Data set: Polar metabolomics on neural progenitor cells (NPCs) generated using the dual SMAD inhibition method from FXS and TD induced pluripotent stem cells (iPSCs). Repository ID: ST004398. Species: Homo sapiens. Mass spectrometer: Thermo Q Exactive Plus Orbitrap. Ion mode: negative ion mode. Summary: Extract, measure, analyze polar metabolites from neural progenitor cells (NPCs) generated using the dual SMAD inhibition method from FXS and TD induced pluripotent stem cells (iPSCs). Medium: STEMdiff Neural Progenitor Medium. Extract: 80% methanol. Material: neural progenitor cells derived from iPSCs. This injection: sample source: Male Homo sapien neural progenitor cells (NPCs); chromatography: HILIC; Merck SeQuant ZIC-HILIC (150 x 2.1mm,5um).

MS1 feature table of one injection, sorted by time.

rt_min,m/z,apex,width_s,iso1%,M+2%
10.56,252.924,2.6e5,19,-,-
10.56,304.982,1.6e5,13,-,-
10.56,238.910,1.5e5,18,-,-
10.58,194.936,2.0e5,13,-,-
10.58,174.937,1.8e5,12,-,-
10.58,176.941,1.3e5,23,-,-
10.61,313.004,7.7e5,13,7,3
10.61,401.050,2.5e5,14,-,-
10.61,312.008,1.8e5,13,-,-
10.63,209.030,8.9e5,14,-,-
10.63,390.982,3.9e5,10,14,-
10.63,76.987,1.4e5,7,-,-
10.63,389.985,1.4e5,9,-,-
10.64,264.943,1.6e5,6,-,-
10.66,165.039,1.2e6,16,6,-
10.66,147.029,2.7e5,49,-,-
10.66,164.057,1.4e5,20,-,-
10.68,244.952,4.9e5,9,-,-
10.68,471.066,2.7e5,8,18,-
10.68,334.958,1.9e5,6,-,-
10.68,226.941,1.9e5,9,-,-
10.68,228.921,1.6e5,9,-,-
10.68,270.939,1.5e5,10,-,-
10.68,185.154,1.4e5,66,-,-
10.68,287.954,1.4e5,10,-,-
10.68,322.930,2.0e5,7,-,-
10.70,288.950,5.0e5,10,-,-
10.70,182.046,1.6e5,32,-,-
10.70,227.068,1.4e5,32,-,-
10.70,131.044,1.3e5,12,-,-
10.73,210.972,5.9e5,11,-,-
10.73,211.073,2.6e5,34,-,-
10.73,172.070,1.6e5,36,-,-
10.73,215.093,1.6e5,36,-,-
10.73,209.975,1.5e5,10,-,-
10.73,160.070,1.5e5,19,-,-
10.75,275.089,3.6e5,9,-,-
10.75,203.057,2.5e5,34,-,-
10.75,143.035,1.9e5,19,-,-
10.75,655.110,1.8e5,16,-,-
10.75,635.125,1.5e5,14,28,-
10.75,588.076,1.5e5,13,19,-
10.75,180.041,1.3e5,34,-,-
10.75,123.038,1.3e5,22,-,-
10.76,246.062,5.6e5,9,-,-
10.76,610.114,1.6e5,11,-,-
10.77,304.061,2.0e5,9,-,-
10.77,228.051,1.9e5,9,-,-
10.77,649.101,1.5e5,14,54,33
10.77,192.077,1.4e5,20,-,-
10.77,99.055,1.4e5,121,-,-
10.77,118.003,1.3e5,20,-,-
10.78,667.065,7.6e5,11,31,46
10.78,333.029,1.5e5,11,-,-
10.80,306.067,3.3e5,10,21,-
10.80,731.102,2.4e5,16,-,-
10.80,206.068,1.3e5,32,-,-
10.82,354.061,2.5e5,10,-,-
10.85,709.117,4.6e5,17,28,-
10.85,275.018,2.6e5,9,6,-
10.87,132.029,1.9e5,11,-,-
10.87,122.032,1.5e5,59,-,-
10.87,213.185,1.3e5,13,-,-
10.89,401.051,4.3e5,6,9,-
10.89,345.025,4.1e5,6,10,-
10.89,252.915,2.1e5,6,-,-
10.89,404.044,1.5e5,9,-,-
10.92,174.937,7.2e5,9,-,-
10.92,194.936,5.9e5,9,-,-
10.92,98.955,5.4e5,9,-,-
10.92,80.964,5.2e5,97,-,-
10.92,118.941,3.4e5,10,-,-
10.92,216.909,2.8e5,7,-,-
10.92,138.970,1.8e5,11,-,-
10.92,348.903,1.7e5,5,-,-
10.92,254.904,1.3e5,8,-,-
10.94,194.927,9.2e5,7,-,-
10.94,94.003,8.1e5,7,-,-
10.94,216.919,3.6e5,10,-,-
10.94,135.030,3.6e5,10,-,-
10.94,84.019,2.8e5,14,-,-
10.94,84.027,2.0e5,78,-,-
10.94,109.003,2.0e5,10,-,-
10.94,219.088,2.0e5,34,-,-
10.94,129.029,1.8e5,12,-,-
10.94,167.056,1.6e5,19,-,-
10.94,139.014,1.4e5,9,-,-
10.95,504.930,4.3e5,13,27,17
10.95,402.995,1.4e5,13,-,-
10.97,251.962,2.4e5,10,20,-
10.97,442.017,1.4e5,12,12,-
10.99,85.028,7.2e5,7,-,-
10.99,151.061,3.4e5,13,-,-
10.99,483.965,2.7e5,12,34,-
10.99,156.040,1.7e5,16,-,-
10.99,106.036,1.6e5,34,-,-
10.99,187.073,1.6e5,14,-,-
11.01,90.008,7.9e5,32,-,-
11.01,117.020,3.7e5,12,-,-
11.01,371.975,3.0e5,23,-,-
